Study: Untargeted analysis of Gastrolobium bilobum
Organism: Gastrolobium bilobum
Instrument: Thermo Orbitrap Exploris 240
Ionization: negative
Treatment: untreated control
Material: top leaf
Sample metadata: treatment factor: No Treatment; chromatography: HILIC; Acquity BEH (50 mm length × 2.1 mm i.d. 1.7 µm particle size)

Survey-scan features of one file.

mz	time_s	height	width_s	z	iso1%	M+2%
391.0802	92	1.8e5	1	-	-	-
363.0286	92	1.2e5	1	-	-	-
163.9858	92	7.5e4	3	-	-	-
401.1090	93	2.6e5	1	-	-	-
418.0993	93	2.3e5	1	-	-	-
284.0623	93	1.9e5	1	-	-	-
393.0771	93	6.7e4	1	-	-	-
259.0405	93	6.3e4	1	-	-	-
184.9928	93	5.8e4	14	-	-	-
199.8868	93	5.7e4	5	-	-	-
189.0341	93	9.5e4	2	-	-	-
333.0824	93	6.4e4	1	-	-	-
378.8102	93	5.6e4	5	-	-	-
68.9957	93	1.6e5	3	-	-	-
336.8588	93	1.5e5	6	-	-	-
226.0124	93	1.3e5	8	-	-	-
371.0984	93	3.2e5	1	-	-	-
439.0855	93	7.5e4	1	-	-	-
388.0886	93	3.8e5	1	1	15	-
361.0697	93	3.2e5	1	1	21	27
243.1714	93	2.3e5	1	-	-	-
239.0773	93	1.7e5	18	-	-	-
197.8898	93	1.5e5	5	-	-	-
192.9288	93	1.3e5	8	-	-	-
126.9050	93	1.2e5	9	-	-	-
551.1413	93	5.8e4	1	-	-	-
234.7615	93	5.8e4	3	-	-	-
89.0244	93	5.1e5	5	-	-	-
214.8800	93	3.3e5	6	-	-	-
180.8996	93	3.2e5	8	-	-	-
146.9660	93	2.6e5	7	-	-	-
183.9919	94	3.4e5	31	-	-	-
277.1558	94	2.3e5	1	-	-	-
129.9758	94	6.0e4	5	-	-	-
340.8372	94	1.3e5	6	-	-	-
325.0778	94	1.2e5	4	-	-	-
449.2029	94	1.2e5	1	-	-	-
387.1658	94	8.1e4	1	-	-	-
146.9234	94	8.0e4	3	-	-	-
133.0506	94	3.7e5	5	-	-	-
293.0126	94	5.8e4	7	-	-	-
210.9831	94	1.4e5	8	-	-	-
285.9086	94	9.5e4	7	-	-	-
386.8412	94	2.4e5	7	-	-	-
188.9331	94	1.0e5	7	-	-	-
348.8589	94	5.7e4	2	-	-	-
68.9957	94	1.8e5	2	-	-	-
202.0738	94	6.9e4	1	-	-	-
197.8522	94	5.3e4	6	-	-	-
267.0734	94	1.3e5	1	-	-	-
496.1305	94	9.0e4	1	-	-	-
191.9321	94	5.5e4	2	-	-	-
113.9890	95	1.4e5	10	-	-	-
207.9186	95	9.6e4	6	-	-	-
469.1117	95	9.1e4	1	-	-	-
228.0096	95	6.9e4	1	-	-	-
479.1407	95	6.5e4	1	-	-	-
339.8383	95	5.0e5	7	-	-	-
376.8126	95	9.6e4	6	-	-	-
472.8334	95	5.9e4	2	-	-	-
245.9842	95	2.2e5	7	-	-	-
216.8770	95	1.3e5	6	-	-	-
404.8464	95	7.2e4	6	-	-	-
527.1405	95	6.2e4	1	-	-	-
161.0091	95	1.1e5	1	-	-	-
431.1190	95	9.9e4	1	-	-	-
355.0095	95	2.5e5	9	-	-	-
518.1306	95	9.1e4	3	-	-	-
421.0911	95	6.7e4	1	-	-	-
366.8572	95	5.5e4	3	-	-	-
244.9854	95	1.3e5	10	-	-	-
218.0295	95	9.2e4	1	-	-	-
210.9692	95	7.5e4	1	-	-	-
150.0422	95	2.5e5	1	-	-	-
147.0663	95	1.9e5	3	-	-	-
293.0491	96	2.2e5	3	-	-	-
126.8810	96	1.1e5	6	-	-	-
389.1819	96	1.0e5	1	-	-	-
223.9086	96	7.7e4	6	-	-	-
93.0079	96	5.0e5	4	-	-	-
168.9894	96	9.6e4	10	-	-	-
225.0616	96	9.4e4	4	-	-	-
295.9724	96	8.1e4	1	-	-	-
240.8709	96	6.4e4	3	-	-	-
194.9243	96	6.0e4	6	-	-	-
137.9867	96	5.7e4	6	-	-	-
280.0463	96	6.0e5	1	1	15	-
318.9798	96	1.5e5	15	-	-	-
182.8967	96	1.3e5	7	-	-	-
235.9536	96	6.2e4	6	-	-	-
331.9327	96	5.4e4	4	-	-	-
224.8035	96	1.8e5	7	-	-	-
123.9021	96	1.2e5	4	-	-	-
203.9368	96	7.8e4	6	-	-	-
234.7614	96	7.0e4	3	-	-	-
242.0518	96	5.4e5	4	-	-	-
179.0561	96	2.3e5	4	-	-	-
408.8231	96	8.6e4	6	-	-	-
343.0458	96	6.5e4	3	-	-	-
335.8910	96	1.9e5	6	-	-	-
185.9474	96	9.2e4	7	-	-	-
266.0895	97	3.6e5	1	-	-	-
341.1090	97	9.4e4	1	-	-	-
189.9402	97	7.9e4	4	-	-	-
175.9419	97	6.3e4	7	-	-	-
197.0667	97	4.4e5	2	-	-	-
258.9159	97	2.5e5	7	-	-	-
214.0569	97	2.2e5	1	-	-	-
155.8742	97	2.2e5	7	-	-	-
358.0993	97	1.8e5	1	-	-	-
216.0362	97	9.9e4	3	-	-	-
302.0662	97	7.1e4	1	-	-	-
409.0971	97	6.5e4	1	-	-	-
217.0298	97	3.6e5	4	-	-	-
151.0612	97	3.1e5	2	-	-	-
265.0541	97	2.0e5	2	-	-	-
188.9415	97	2.0e5	5	-	-	-
226.8012	97	1.3e5	7	-	-	-
240.8709	97	7.4e4	1	-	-	-
149.0455	97	6.7e4	2	-	-	-
362.9698	97	5.0e5	19	-	-	-
173.9261	97	2.0e5	7	-	-	-
321.9037	97	8.7e4	1	-	-	-
315.0510	97	7.4e4	2	-	-	-
129.9364	97	1.1e5	5	-	-	-
142.9817	97	1.0e5	6	-	-	-
161.0456	97	7.0e4	8	-	-	-
172.9579	97	6.7e4	5	-	-	-
166.9937	97	5.6e4	2	-	-	-
233.9297	97	4.2e5	5	-	-	-
138.8602	97	2.0e5	8	-	-	-
217.0356	97	1.4e5	1	-	-	-
174.8286	97	1.4e5	2	-	-	-
128.9596	97	9.2e4	8	-	-	-
239.9031	97	7.0e4	4	-	-	-
157.0367	97	5.8e4	1	-	-	-
433.1357	97	5.7e4	1	-	-	-
469.1120	98	2.9e5	1	-	-	-
496.1308	98	2.4e5	1	-	-	-
510.1465	98	1.6e5	1	-	-	-
326.9034	98	1.2e5	6	-	-	-
191.0561	98	1.2e5	6	-	-	-
248.9219	98	1.1e5	2	-	-	-
609.1462	98	7.2e4	1	-	-	-
157.9314	98	7.1e4	5	-	-	-
493.1563	98	3.8e5	1	1	16	-
483.1277	98	3.1e5	1	1	29	25
479.1408	98	2.2e5	1	-	-	-
332.0621	98	1.4e5	1	-	-	-
269.0546	98	1.1e5	1	-	-	-
273.8912	98	1.0e5	5	-	-	-
471.1094	98	8.9e4	1	-	-	-
143.9520	98	8.0e4	2	-	-	-
394.8908	98	5.9e4	5	-	-	-
162.9869	98	5.5e4	2	-	-	-
208.9858	98	2.6e5	3	-	-	-
185.0222	98	2.1e5	5	-	-	-
157.8719	98	1.4e5	7	-	-	-
170.8332	98	6.0e5	3	-	-	-
168.8363	98	3.5e5	3	-	-	-
118.9926	98	3.5e5	17	-	-	-
172.8302	98	3.5e5	2	-	-	-
194.9058	98	2.6e5	4	-	-	-
341.8353	98	1.9e5	7	-	-	-
283.1035	98	1.7e5	1	-	-	-
175.0248	98	1.4e5	2	-	-	-
208.9346	98	1.2e5	3	-	-	-
248.8871	98	9.2e4	7	-	-	-
195.0510	98	7.8e4	2	-	-	-
98.9719	98	7.8e4	1	-	-	-
236.8305	98	7.1e4	3	-	-	-
337.8434	98	6.5e4	7	-	-	-
117.9287	98	5.9e4	1	-	-	-
180.9731	98	5.6e4	5	-	-	-
144.9235	98	4.4e5	3	-	-	-
100.9336	98	3.2e5	5	-	-	-
273.0746	98	2.3e5	1	-	-	-
177.9032	98	1.0e5	4	-	-	-
214.9964	98	1.0e5	6	-	-	-
143.8653	98	9.2e4	1	-	-	-
275.0716	98	8.2e4	1	-	-	-
169.8340	98	7.0e5	1	-	-	-
170.8708	98	5.3e5	7	-	-	-
191.8551	98	5.0e5	2	-	-	-
185.8657	98	3.0e5	1	-	-	-
357.8802	98	1.8e5	1	-	-	-
141.8681	98	1.8e5	1	-	-	-
215.8765	98	1.8e5	1	-	-	-
165.8367	98	1.8e5	1	-	-	-
127.0262	98	1.2e5	1	-	-	-
325.8622	98	1.2e5	4	-	-	-
238.8584	98	1.2e5	1	-	-	-
207.0510	98	1.1e5	1	-	-	-
359.8771	98	1.1e5	1	-	-	-
167.8368	98	6.5e5	1	-	-	-
315.8334	98	5.2e5	1	-	-	-
171.8315	98	3.5e5	1	-	-	-
296.9816	98	1.7e5	7	-	-	-
160.8333	98	1.3e5	1	-	-	-
144.9774	98	1.3e5	5	-	-	-
